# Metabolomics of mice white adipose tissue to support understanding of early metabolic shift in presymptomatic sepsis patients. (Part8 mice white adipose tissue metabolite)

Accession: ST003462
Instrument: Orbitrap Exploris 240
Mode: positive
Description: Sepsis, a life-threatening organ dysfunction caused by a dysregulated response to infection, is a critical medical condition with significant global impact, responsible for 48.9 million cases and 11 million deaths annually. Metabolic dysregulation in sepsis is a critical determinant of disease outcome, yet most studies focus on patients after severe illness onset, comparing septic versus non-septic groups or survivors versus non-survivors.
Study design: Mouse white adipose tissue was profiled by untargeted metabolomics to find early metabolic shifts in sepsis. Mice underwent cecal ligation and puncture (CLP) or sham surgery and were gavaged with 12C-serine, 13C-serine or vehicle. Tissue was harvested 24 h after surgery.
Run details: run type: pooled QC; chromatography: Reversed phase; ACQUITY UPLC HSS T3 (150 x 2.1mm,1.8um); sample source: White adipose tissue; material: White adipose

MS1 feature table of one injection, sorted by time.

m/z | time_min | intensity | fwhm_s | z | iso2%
96.044 | 7.01 | 1.1e5 | 19 | - | -
141.102 | 7.01 | 1.1e5 | 18 | - | -
390.740 | 7.02 | 3.8e5 | 3 | - | -
474.291 | 7.02 | 2.8e5 | 3 | - | -
116.107 | 7.02 | 2.4e5 | 4 | - | -
97.065 | 7.02 | 1.1e5 | 16 | - | -
133.086 | 7.02 | 1.1e5 | 16 | - | -
778.765 | 7.04 | 3.6e5 | 3 | 3 | -
376.225 | 7.04 | 3.4e5 | 5 | - | -
212.176 | 7.04 | 3.0e5 | 3 | - | -
599.363 | 7.04 | 2.5e5 | 3 | 2 | -
736.865 | 7.04 | 2.0e5 | 3 | 2 | -
99.044 | 7.04 | 1.4e5 | 11 | - | -
231.159 | 7.04 | 1.1e5 | 3 | - | -
100.112 | 7.04 | 7.9e4 | 5 | - | -
277.158 | 7.05 | 7.1e5 | 3 | - | -
111.117 | 7.05 | 2.7e5 | 3 | - | -
69.070 | 7.05 | 2.7e5 | 3 | - | -
141.091 | 7.05 | 2.4e5 | 18 | - | -
276.127 | 7.05 | 2.2e5 | 3 | - | -
169.122 | 7.05 | 1.5e5 | 6 | - | -
725.077 | 7.05 | 1.5e5 | 3 | 3 | -
271.115 | 7.05 | 1.0e5 | 3 | - | -
102.091 | 7.05 | 8.3e4 | 6 | - | -
203.121 | 7.06 | 7.4e5 | 4 | 1 | -
364.233 | 7.06 | 4.8e5 | 3 | - | -
709.121 | 7.06 | 2.9e5 | 3 | - | -
213.110 | 7.06 | 2.7e5 | 3 | - | -
480.251 | 7.06 | 2.5e5 | 3 | - | -
158.118 | 7.06 | 2.1e5 | 5 | - | -
709.374 | 7.06 | 2.1e5 | 6 | - | -
621.375 | 7.06 | 1.4e5 | 3 | - | -
225.110 | 7.06 | 1.2e5 | 7 | - | -
223.118 | 7.06 | 1.1e5 | 18 | - | -
130.086 | 7.06 | 8.9e4 | 14 | - | -
342.249 | 7.06 | 8.8e4 | 4 | - | -
325.222 | 7.07 | 5.3e5 | 5 | - | -
453.344 | 7.07 | 3.5e5 | 3 | - | -
378.239 | 7.07 | 3.5e5 | 3 | - | -
387.261 | 7.07 | 2.7e5 | 3 | - | -
201.112 | 7.07 | 1.3e5 | 5 | - | -
221.138 | 7.07 | 1.2e5 | 4 | - | -
347.204 | 7.07 | 1.1e5 | 4 | - | -
643.389 | 7.07 | 9.5e4 | 3 | - | -
165.091 | 7.08 | 2.2e5 | 5 | - | -
339.228 | 7.08 | 1.7e5 | 3 | - | -
740.421 | 7.08 | 1.3e5 | 3 | - | -
774.419 | 7.08 | 1.2e5 | 5 | - | -
770.518 | 7.08 | 1.2e5 | 3 | - | -
540.304 | 7.09 | 5.2e5 | 3 | 2 | -
605.363 | 7.09 | 3.5e5 | 3 | - | -
827.434 | 7.09 | 3.5e5 | 3 | 2 | -
605.112 | 7.09 | 3.0e5 | 3 | 2 | -
769.152 | 7.09 | 2.4e5 | 2 | - | -
592.372 | 7.09 | 2.4e5 | 3 | - | -
769.335 | 7.09 | 1.9e5 | 3 | - | -
770.606 | 7.09 | 1.8e5 | 2 | - | -
143.107 | 7.09 | 1.7e5 | 8 | - | -
846.166 | 7.09 | 1.6e5 | 4 | - | -
769.061 | 7.09 | 1.5e5 | 4 | - | -
846.368 | 7.09 | 1.2e5 | 6 | - | -
86.096 | 7.09 | 1.2e5 | 16 | - | -
819.049 | 7.09 | 1.2e5 | 4 | - | -
199.133 | 7.09 | 1.0e5 | 14 | - | -
205.988 | 7.09 | 7.2e4 | 5 | - | -
88.022 | 7.10 | 5.6e5 | 3 | - | -
263.149 | 7.10 | 2.8e5 | 3 | - | -
281.184 | 7.10 | 2.2e5 | 4 | - | -
449.276 | 7.10 | 1.7e5 | 5 | - | -
207.099 | 7.10 | 1.7e5 | 3 | - | -
845.966 | 7.10 | 1.4e5 | 3 | - | -
837.974 | 7.10 | 1.3e5 | 3 | - | -
146.118 | 7.10 | 9.1e4 | 12 | - | -
380.252 | 7.10 | 7.5e4 | 3 | - | -
511.328 | 7.11 | 9.3e5 | 3 | 2 | -
481.400 | 7.11 | 4.8e5 | 3 | - | -
285.131 | 7.11 | 4.5e5 | 3 | - | -
245.138 | 7.11 | 4.0e5 | 5 | - | -
819.964 | 7.11 | 2.4e5 | 3 | - | -
670.581 | 7.11 | 2.3e5 | 3 | - | -
656.372 | 7.11 | 2.1e5 | 3 | - | -
656.173 | 7.11 | 2.1e5 | 3 | - | -
820.211 | 7.11 | 1.8e5 | 3 | - | -
670.381 | 7.11 | 1.8e5 | 3 | - | -
846.265 | 7.11 | 1.5e5 | 4 | - | -
544.317 | 7.11 | 1.3e5 | 3 | - | -
818.948 | 7.11 | 1.2e5 | 3 | - | -
280.238 | 7.13 | 4.5e5 | 3 | - | -
636.399 | 7.13 | 3.1e5 | 3 | - | -
184.133 | 7.13 | 2.9e5 | 3 | - | -
390.120 | 7.13 | 2.6e5 | 3 | - | -
306.155 | 7.13 | 2.1e5 | 3 | - | -
698.908 | 7.13 | 2.0e5 | 3 | - | -
343.137 | 7.13 | 1.8e5 | 3 | - | -
845.866 | 7.13 | 1.5e5 | 4 | - | -
229.107 | 7.13 | 1.3e5 | 3 | - | -
132.102 | 7.13 | 8.9e4 | 5 | - | -
219.138 | 7.14 | 9.3e5 | 3 | - | -
301.162 | 7.14 | 4.4e5 | 3 | - | -
845.917 | 7.14 | 3.4e5 | 3 | 2 | -
564.280 | 7.14 | 2.3e5 | 3 | 3 | -
128.107 | 7.14 | 2.0e5 | 5 | - | -
444.952 | 7.14 | 1.7e5 | 3 | - | -
246.170 | 7.14 | 1.3e5 | 7 | - | -
386.275 | 7.14 | 1.3e5 | 5 | - | -
88.112 | 7.14 | 7.2e4 | 13 | - | -
229.227 | 7.15 | 9.4e5 | 3 | - | -
229.143 | 7.15 | 5.8e5 | 3 | - | -
335.134 | 7.15 | 5.0e5 | 3 | - | -
373.090 | 7.15 | 4.8e5 | 3 | - | -
366.176 | 7.15 | 4.2e5 | 4 | - | -
807.202 | 7.15 | 2.9e5 | 3 | - | -
840.265 | 7.15 | 2.6e5 | 3 | - | -
269.136 | 7.15 | 2.5e5 | 4 | - | -
756.729 | 7.15 | 2.2e5 | 4 | - | -
119.085 | 7.15 | 1.2e5 | 9 | - | -
149.096 | 7.15 | 1.2e5 | 7 | - | -
111.080 | 7.15 | 9.8e4 | 15 | - | -
83.060 | 7.15 | 9.3e4 | 15 | - | -
278.888 | 7.15 | 8.8e4 | 14 | - | -
287.149 | 7.15 | 8.4e4 | 9 | - | -
240.159 | 7.15 | 7.9e4 | 4 | - | -
577.367 | 7.16 | 8.3e5 | 3 | 2 | -
839.866 | 7.16 | 4.7e5 | 3 | - | -
169.122 | 7.16 | 3.9e5 | 5 | - | -
241.141 | 7.16 | 3.7e5 | 3 | - | -
819.063 | 7.16 | 2.8e5 | 3 | - | -
756.879 | 7.16 | 2.8e5 | 3 | - | -
186.149 | 7.16 | 2.8e5 | 4 | - | -
757.130 | 7.16 | 2.2e5 | 3 | - | -
168.138 | 7.16 | 2.1e5 | 5 | - | -
81.070 | 7.16 | 1.8e5 | 7 | - | -
768.969 | 7.16 | 1.1e5 | 6 | - | -
144.065 | 7.16 | 7.7e4 | 13 | - | -
120.102 | 7.16 | 7.5e4 | 13 | - | -
223.130 | 7.17 | 4.5e5 | 5 | - | -
107.085 | 7.17 | 4.2e5 | 7 | - | -
299.149 | 7.17 | 3.4e5 | 3 | - | -
358.270 | 7.17 | 3.0e5 | 7 | - | -
165.076 | 7.17 | 2.9e5 | 3 | - | -
149.023 | 7.17 | 2.4e5 | 5 | - | -
474.304 | 7.17 | 2.4e5 | 3 | - | -
163.075 | 7.17 | 2.3e5 | 5 | - | -
514.360 | 7.17 | 2.0e5 | 3 | - | -
87.080 | 7.17 | 1.4e5 | 21 | - | -
187.132 | 7.17 | 1.1e5 | 7 | - | -
599.380 | 7.18 | 6.1e5 | 3 | 2 | -
488.979 | 7.18 | 2.7e5 | 3 | - | -
378.239 | 7.18 | 2.1e5 | 3 | - | -
647.848 | 7.18 | 2.0e5 | 3 | - | -
191.104 | 7.18 | 1.2e5 | 3 | - | -
109.065 | 7.18 | 8.4e4 | 13 | - | -
621.393 | 7.19 | 5.6e5 | 3 | 2 | -
392.255 | 7.19 | 4.4e5 | 5 | 1 | -
842.972 | 7.19 | 4.3e5 | 3 | 2 | -
843.221 | 7.19 | 4.3e5 | 3 | - | -
542.811 | 7.19 | 4.0e5 | 3 | - | -
503.654 | 7.19 | 3.0e5 | 3 | 3 | -
197.117 | 7.19 | 1.2e5 | 15 | - | -
414.236 | 7.19 | 1.1e5 | 5 | - | -
245.100 | 7.19 | 1.1e5 | 19 | - | -
99.080 | 7.19 | 1.0e5 | 14 | - | -
257.137 | 7.19 | 8.5e4 | 4 | - | -
643.407 | 7.20 | 4.6e5 | 3 | 2 | -
518.330 | 7.20 | 2.9e5 | 3 | 3 | -
228.150 | 7.20 | 2.8e5 | 3 | - | -
842.718 | 7.20 | 2.0e5 | 3 | - | -
255.122 | 7.20 | 8.4e4 | 5 | - | -
273.167 | 7.21 | 4.9e5 | 4 | - | -
756.629 | 7.21 | 4.3e5 | 3 | - | -
756.429 | 7.21 | 3.8e5 | 3 | - | -
117.091 | 7.21 | 3.2e5 | 5 | - | -
207.159 | 7.21 | 2.6e5 | 5 | - | -
434.275 | 7.21 | 2.4e5 | 3 | - | -
337.125 | 7.21 | 2.2e5 | 3 | - | -
630.693 | 7.21 | 2.1e5 | 3 | - | -
207.099 | 7.21 | 1.7e5 | 5 | - | -
945.532 | 7.21 | 1.6e5 | 3 | - | -
175.133 | 7.21 | 1.4e5 | 3 | - | -
215.128 | 7.21 | 1.2e5 | 10 | - | -
139.112 | 7.21 | 1.0e5 | 16 | - | -
239.126 | 7.21 | 8.4e4 | 5 | - | -
203.080 | 7.21 | 7.5e4 | 5 | - | -
205.086 | 7.21 | 7.4e4 | 5 | - | -
233.115 | 7.22 | 3.3e5 | 3 | - | -
665.420 | 7.22 | 3.2e5 | 3 | 2 | -
315.168 | 7.22 | 3.0e5 | 3 | - | -
145.101 | 7.22 | 2.2e5 | 3 | - | -
449.624 | 7.22 | 1.7e5 | 3 | - | -
756.228 | 7.22 | 1.7e5 | 3 | - | -
825.210 | 7.22 | 1.3e5 | 5 | - | -
180.102 | 7.22 | 1.1e5 | 5 | - | -
808.942 | 7.22 | 8.9e4 | 3 | 3 | -
121.050 | 7.24 | 4.4e5 | 3 | - | -
101.060 | 7.24 | 3.4e5 | 7 | - | -
687.433 | 7.24 | 2.7e5 | 3 | 2 | -
235.154 | 7.24 | 1.8e5 | 5 | - | -
825.461 | 7.24 | 1.6e5 | 3 | - | -
131.107 | 7.24 | 1.5e5 | 3 | - | -
258.134 | 7.24 | 1.4e5 | 3 | - | -
